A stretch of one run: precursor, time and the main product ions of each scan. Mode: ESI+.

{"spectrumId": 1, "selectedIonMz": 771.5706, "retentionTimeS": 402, "moz": [760.584,184.075,723.495,630.541,599.506,762.582,763.599,577.509,761.599,758.132,760.639,504.342,185.080,763.575,186.079,764.608,146.980], "relInt": [100,43,26,16,12,11,10,9,8,7,5,5,5,5,4,3,2]}

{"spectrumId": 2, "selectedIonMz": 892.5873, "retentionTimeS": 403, "moz": [834.597,184.074], "relInt": [100,11]}

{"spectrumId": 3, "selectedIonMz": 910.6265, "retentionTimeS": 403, "moz": [910.627,184.074,834.604,725.537], "relInt": [100,16,16,11]}

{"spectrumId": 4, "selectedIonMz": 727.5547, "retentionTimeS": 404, "moz": [586.517,362.275,363.276,364.280,365.263,366.264,361.268,367.264,584.512,486.275,585.515,487.288,709.521,204.184,203.180,119.084,484.283,267.283], "relInt": [100,92,82,70,45,37,34,15,14,13,12,10,10,8,7,6,5,5]}

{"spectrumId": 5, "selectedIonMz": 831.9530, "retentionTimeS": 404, "moz": [811.598,810.596,184.074,810.568,786.606,185.085,550.326,811.639,786.584], "relInt": [100,73,60,42,16,8,8,4,3]}

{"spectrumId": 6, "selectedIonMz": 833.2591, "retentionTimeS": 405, "moz": [809.587,184.073,808.584,797.500,673.507,787.614,625.507,812.601,674.526,787.593,798.518,749.498,760.574,674.503,649.500,750.499,146.982,811.588], "relInt": [100,81,73,31,28,27,22,19,17,11,9,9,7,7,7,6,4,4]}

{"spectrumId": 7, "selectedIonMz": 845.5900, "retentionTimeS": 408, "moz": [787.600,184.073,786.600,834.601], "relInt": [100,13,10,3]}

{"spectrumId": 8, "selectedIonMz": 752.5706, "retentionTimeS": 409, "moz": [611.534,362.275,363.278,391.279,361.270,390.275,392.282,610.523,734.536,388.289,485.284], "relInt": [100,27,19,17,15,11,9,4,3,3,2]}

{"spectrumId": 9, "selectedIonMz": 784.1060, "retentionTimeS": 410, "moz": [184.072,600.486,628.532,724.469,724.500,527.325,756.516,578.512,577.509,506.360,431.190,734.580,633.898,599.499,526.329,757.479,185.077,713.420], "relInt": [100,48,38,27,24,23,23,20,20,20,14,14,13,12,11,9,9,9]}

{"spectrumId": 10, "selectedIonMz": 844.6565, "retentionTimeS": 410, "moz": [786.594,844.645,184.073], "relInt": [100,19,12]}

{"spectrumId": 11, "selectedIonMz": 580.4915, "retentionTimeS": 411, "moz": [563.468,580.498,275.166,517.464,293.171,247.168,191.108,229.158,517.448,257.159,311.183,461.390,201.165,187.149,293.196,545.456,517.491,219.097], "relInt": [100,80,32,32,25,22,15,12,9,7,7,7,5,5,4,4,4,4]}

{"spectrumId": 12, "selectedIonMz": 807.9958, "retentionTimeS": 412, "moz": [749.588,652.535,651.530,184.074,341.307,653.200,786.612,385.280,787.607,748.577,649.435,652.598,653.590,354.276,652.981,652.834,787.640,310.314], "relInt": [100,71,67,28,11,10,10,8,6,6,5,4,4,4,4,3,3,3]}

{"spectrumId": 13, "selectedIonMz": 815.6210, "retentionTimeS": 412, "moz": [674.519,772.499,815.622,652.535,184.074,692.541,673.516,164.009,185.077,186.077,812.602], "relInt": [100,60,57,22,13,10,9,7,5,5,5]}

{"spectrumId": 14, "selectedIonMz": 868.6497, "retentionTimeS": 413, "moz": [810.599,868.650,184.074,727.564], "relInt": [100,16,11,4]}

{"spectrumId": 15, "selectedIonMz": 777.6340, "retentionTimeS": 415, "moz": [777.628,719.576,184.074,636.543,388.295,718.574,362.279,387.288,361.274,417.295,416.292,185.077,390.278,391.278,413.306,414.315,745.574,186.078], "relInt": [100,54,37,15,6,6,6,5,4,4,4,4,3,2,2,2,2,2]}

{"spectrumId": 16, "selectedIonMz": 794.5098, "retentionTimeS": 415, "moz": [653.539,652.537,651.533], "relInt": [100,33,12]}

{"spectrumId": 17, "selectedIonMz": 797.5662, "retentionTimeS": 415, "moz": [656.550,628.534,654.544,653.540,655.544,184.074,627.529,614.523,652.534,170.058,738.513,341.302,342.314,185.075,737.506], "relInt": [100,73,48,33,32,18,9,8,8,6,6,5,3,3,2]}

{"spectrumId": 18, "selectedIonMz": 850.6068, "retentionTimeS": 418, "moz": [850.614,651.533,792.551,184.073,185.079,790.510,768.583,747.480], "relInt": [100,24,21,10,2,1,1,1]}

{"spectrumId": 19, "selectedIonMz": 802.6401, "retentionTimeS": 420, "moz": [744.588,802.633,184.074], "relInt": [100,20,15]}

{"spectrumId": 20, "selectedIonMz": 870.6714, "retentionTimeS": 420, "moz": [812.613,870.665,184.073], "relInt": [100,22,11]}

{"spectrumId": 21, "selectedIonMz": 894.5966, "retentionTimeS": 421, "moz": [894.597,753.579,836.612,184.073,812.511,834.504,835.581], "relInt": [100,88,88,8,7,3,2]}

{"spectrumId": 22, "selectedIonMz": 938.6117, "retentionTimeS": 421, "moz": [744.589,184.074], "relInt": [100,11]}

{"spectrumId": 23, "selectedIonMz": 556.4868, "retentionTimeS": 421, "moz": [521.458,285.243,313.270,283.227,311.262,521.496,237.222,373.096,311.247,556.493,69.072,498.262], "relInt": [100,64,32,16,10,9,8,8,7,7,3,3]}

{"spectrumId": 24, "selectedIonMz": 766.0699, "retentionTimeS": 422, "moz": [580.534,388.292,184.072,624.504,744.567,604.525,624.539,603.529,387.290,185.075,745.581,707.475,624.553,628.539,378.273,605.548,405.295,404.294], "relInt": [100,72,60,56,51,41,37,31,28,26,25,25,23,22,20,19,17,16]}

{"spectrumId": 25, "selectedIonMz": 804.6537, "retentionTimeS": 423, "moz": [746.602,184.073,804.657], "relInt": [100,14,12]}

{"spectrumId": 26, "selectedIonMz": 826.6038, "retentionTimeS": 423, "moz": [826.603,627.531,768.550,766.573,341.303,768.617,796.534,59.062], "relInt": [100,51,42,3,3,1,1,1]}

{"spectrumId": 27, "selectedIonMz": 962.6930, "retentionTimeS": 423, "moz": [768.568,627.530,184.072,709.511,195.034,904.652,574.542,863.620,341.310], "relInt": [100,50,35,7,5,4,4,3,3]}

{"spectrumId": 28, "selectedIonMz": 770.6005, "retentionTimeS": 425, "moz": [770.597,629.543,184.073,762.599,628.535,627.532,763.598,342.305,341.303], "relInt": [100,52,22,7,5,3,2,1,1]}

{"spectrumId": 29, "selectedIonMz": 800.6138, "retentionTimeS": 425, "moz": [800.608,184.073,741.476,784.579,762.577,162.953,740.496,763.623,757.541,742.648,629.560], "relInt": [100,15,13,3,2,1,1,1,1,1,1]}

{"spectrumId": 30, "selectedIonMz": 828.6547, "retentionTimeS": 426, "moz": [770.604,768.609,184.073,770.664,828.664,798.569,687.587,629.554,784.604,687.530,579.530], "relInt": [100,53,14,7,7,6,6,4,3,2,2]}

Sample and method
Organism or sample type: Mus musculus
Health: diabetic
Genotype: db/db diabetic
Method: positive ion mode
Material: Retina
Data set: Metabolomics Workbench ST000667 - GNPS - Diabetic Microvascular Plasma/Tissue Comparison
